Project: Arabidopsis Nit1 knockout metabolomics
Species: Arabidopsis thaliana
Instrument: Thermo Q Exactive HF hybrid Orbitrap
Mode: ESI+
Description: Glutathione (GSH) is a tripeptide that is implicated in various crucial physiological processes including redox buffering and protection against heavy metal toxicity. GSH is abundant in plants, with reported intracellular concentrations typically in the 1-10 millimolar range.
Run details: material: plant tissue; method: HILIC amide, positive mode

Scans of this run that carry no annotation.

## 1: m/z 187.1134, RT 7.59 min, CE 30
125.0210:100
187.1134:37

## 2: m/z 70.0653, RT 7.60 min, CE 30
70.0653:100
68.0496:2

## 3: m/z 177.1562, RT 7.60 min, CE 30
109.0261:100
177.1560:5
95.0127:2
119.0079:2

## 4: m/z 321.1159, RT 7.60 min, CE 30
321.1155:100
321.2037:1
321.1863:1
321.0263:1

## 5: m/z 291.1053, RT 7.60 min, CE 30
291.1051:100
291.0285:1
291.1814:1
291.0441:1

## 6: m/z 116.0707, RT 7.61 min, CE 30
70.0653:100
116.0707:26

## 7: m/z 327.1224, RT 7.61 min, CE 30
116.0707:100
212.0589:41
70.0653:16
327.1218:3

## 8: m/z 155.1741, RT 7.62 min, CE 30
155.1741:100
87.0442:37
69.1374:26

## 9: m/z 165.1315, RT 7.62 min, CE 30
165.1314:100
103.0391:16
105.1103:4
85.0285:2

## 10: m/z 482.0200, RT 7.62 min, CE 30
142.9386:100
482.0197:52
241.0118:14
104.9924:13
336.9635:6
200.0175:6
165.0136:5
319.9671:5
304.9917:4
273.0015:3
168.0454:3
418.0215:2
120.9697:2
257.0070:2

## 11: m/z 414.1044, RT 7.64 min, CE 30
234.0408:100
130.9774:23
126.0526:3
116.0708:2

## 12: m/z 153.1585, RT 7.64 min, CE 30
153.1584:100
66.1155:20
68.1296:15
85.0285:8
69.1374:5

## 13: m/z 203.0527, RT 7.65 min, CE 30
203.0527:100
140.0704:1

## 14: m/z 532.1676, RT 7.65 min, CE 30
321.1156:100
234.0408:31
130.9774:7

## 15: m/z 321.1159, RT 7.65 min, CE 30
321.1157:100
80.2750:1

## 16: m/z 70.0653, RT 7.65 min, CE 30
70.0652:100
68.0496:2

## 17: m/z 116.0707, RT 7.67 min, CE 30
70.0653:100
116.0708:26

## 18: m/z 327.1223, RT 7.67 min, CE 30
116.0707:100
212.0588:39
70.0653:15
327.1216:3

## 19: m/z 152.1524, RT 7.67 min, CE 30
152.1522:100
65.1093:19
67.1233:16
66.1155:4

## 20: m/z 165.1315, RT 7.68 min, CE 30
165.1315:100
103.0391:16
105.1103:4
85.0284:3

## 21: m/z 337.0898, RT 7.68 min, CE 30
337.0897:100
301.1239:1

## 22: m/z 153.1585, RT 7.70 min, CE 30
153.1584:100
66.1155:23
68.1296:15

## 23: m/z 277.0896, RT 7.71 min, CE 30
277.0894:100
214.8563:1

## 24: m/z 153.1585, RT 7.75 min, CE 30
153.1585:100
66.1156:20
68.1296:16

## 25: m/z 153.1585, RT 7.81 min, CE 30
153.1584:100
66.1155:20
68.1296:14

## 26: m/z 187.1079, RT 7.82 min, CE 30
70.0653:100
187.1078:29
112.9999:4

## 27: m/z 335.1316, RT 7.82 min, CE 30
335.1316:100
203.0519:2
145.0766:2
245.0633:1
218.2390:1
184.0734:1

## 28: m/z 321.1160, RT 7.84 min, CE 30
321.1157:100
321.2047:1
321.1864:1
321.0267:1

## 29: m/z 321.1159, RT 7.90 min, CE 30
321.1158:100
154.0864:1
146.0267:1

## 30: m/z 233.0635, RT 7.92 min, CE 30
233.0634:100
212.8687:5

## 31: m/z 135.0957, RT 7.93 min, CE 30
93.0739:100
135.0957:74
90.0742:4
117.0851:2

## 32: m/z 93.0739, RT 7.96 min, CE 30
93.0740:100
80.7592:5

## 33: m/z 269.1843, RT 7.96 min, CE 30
135.0957:100
93.0740:8
156.0771:3

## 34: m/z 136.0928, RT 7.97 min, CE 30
94.0772:100
93.0739:65
91.0777:4

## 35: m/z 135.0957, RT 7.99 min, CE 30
93.0739:100
135.0957:71
90.0743:2

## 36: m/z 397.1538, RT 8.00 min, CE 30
93.0739:100
125.0234:3
90.0551:2
143.0341:2

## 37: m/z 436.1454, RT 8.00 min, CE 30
132.0656:100
86.0601:15
68.0497:2

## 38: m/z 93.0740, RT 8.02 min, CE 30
93.0740:100
86.5699:11
63.1719:11
59.6309:10

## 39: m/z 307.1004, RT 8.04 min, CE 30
307.1000:100
307.1838:1
307.0178:1
307.0337:1

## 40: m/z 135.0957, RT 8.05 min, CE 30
93.0739:100
135.0956:66

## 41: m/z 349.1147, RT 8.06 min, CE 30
187.0615:100
349.1143:9
85.0285:3

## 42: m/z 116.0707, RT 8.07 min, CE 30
70.0653:100
116.0707:26

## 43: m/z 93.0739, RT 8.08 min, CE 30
93.0741:100
71.4565:14

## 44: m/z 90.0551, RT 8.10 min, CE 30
90.0551:100
72.0811:42

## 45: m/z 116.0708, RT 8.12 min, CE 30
70.0653:100
116.0707:26

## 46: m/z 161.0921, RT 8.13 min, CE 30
144.0657:100
56.0498:95
115.0867:43
161.0928:26
101.0710:19
84.0445:14
102.0552:11
143.0818:11
98.0601:9
130.0500:7
97.0842:5
86.0601:4
74.0602:4
120.0659:3

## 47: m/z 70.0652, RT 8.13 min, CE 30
70.0652:100
68.0496:2

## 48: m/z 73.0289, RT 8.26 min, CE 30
56.0579:100
55.0546:52
73.0283:38
55.0181:33
57.3848:30
71.0607:28
62.0648:24

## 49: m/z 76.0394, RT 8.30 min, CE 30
76.0394:100

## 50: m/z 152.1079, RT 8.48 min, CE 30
135.0813:100
88.0696:39
89.0759:36
134.0751:16
152.1079:12
87.0633:12
106.1024:9
107.0864:3

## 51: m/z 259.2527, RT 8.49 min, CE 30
105.1105:100
104.1071:66
124.9999:12
185.0770:9
87.0998:6
184.0733:5
86.0965:4
126.0032:4
60.0811:3

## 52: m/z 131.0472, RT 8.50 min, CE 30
85.0478:100
84.0445:30
86.0317:6
103.0583:3

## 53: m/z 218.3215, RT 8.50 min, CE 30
175.1192:100
216.0416:36
201.0992:18
70.0654:15
196.1096:11
181.9354:10
195.8154:10

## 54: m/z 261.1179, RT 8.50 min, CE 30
105.1105:100
261.1181:73
104.1071:69
107.1149:19
106.1119:15
127.0042:9
187.0812:6
87.0997:6
186.0779:5
86.0966:5
185.0774:4
125.0002:4
128.0077:3
60.0810:3

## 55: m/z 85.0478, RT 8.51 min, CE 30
85.0478:100
57.0532:40
56.0499:13
54.0059:1

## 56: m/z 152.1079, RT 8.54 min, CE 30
135.0813:100
88.0696:37
89.0759:35
134.0750:16
152.1079:13
87.0634:13
106.1024:9
107.0865:4

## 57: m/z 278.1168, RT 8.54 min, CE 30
214.1189:100
278.1171:99
147.0476:50
197.0922:43
87.0554:37
99.0918:28
260.1068:27
186.0875:27
216.0690:23
97.0762:19
195.0767:19
261.0906:18
163.0901:17
152.0708:15

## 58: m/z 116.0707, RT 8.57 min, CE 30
70.0653:100
116.0708:25

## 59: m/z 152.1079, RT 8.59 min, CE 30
135.0813:100
88.0696:37
89.0759:36
134.0746:15
87.0634:12
152.1079:12
106.1024:9
107.0864:3
99.0444:3

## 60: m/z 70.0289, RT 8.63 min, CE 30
70.0289:100
53.0026:2
